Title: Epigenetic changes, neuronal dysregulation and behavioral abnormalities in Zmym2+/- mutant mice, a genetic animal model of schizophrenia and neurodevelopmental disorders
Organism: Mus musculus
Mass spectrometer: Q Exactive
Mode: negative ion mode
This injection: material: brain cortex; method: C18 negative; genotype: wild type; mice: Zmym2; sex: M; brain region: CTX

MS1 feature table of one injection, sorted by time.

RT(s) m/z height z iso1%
38 680.823 4.1e5 - -
38 722.778 3.8e5 - -
38 482.911 3.8e5 - -
38 444.914 3.6e5 - -
38 512.901 3.4e5 - -
38 712.772 3.4e5 - -
38 604.775 3.1e5 - -
38 716.689 3.0e5 - -
38 688.737 3.0e5 - -
38 214.919 2.8e5 - -
38 716.727 2.6e5 - -
38 805.744 2.4e5 - -
38 520.815 2.4e5 - -
39 294.923 2.1e6 1 7
39 378.885 2.1e6 1 7
39 446.872 2.0e6 1 9
39 768.702 1.9e6 1 15
39 614.794 1.7e6 1 11
39 462.846 1.5e6 1 8
39 700.714 1.3e6 - -
39 194.988 9.1e5 - -
39 310.898 8.8e5 - -
39 210.962 7.7e5 - -
39 544.849 6.6e5 - -
39 460.888 5.4e5 - -
39 714.730 5.0e5 - -
39 478.820 4.9e5 - -
39 696.798 4.9e5 - -
39 632.766 3.6e5 - -
39 780.760 3.6e5 - -
39 292.965 3.6e5 - -
39 308.939 3.2e5 - -
39 302.838 3.0e5 - -
39 772.698 2.9e5 - -
39 798.691 2.7e5 - -
39 452.827 2.5e5 - -
39 312.895 2.3e5 - -
39 630.807 2.2e5 - -
39 464.804 1.6e6 - -
39 546.807 1.5e6 1 10
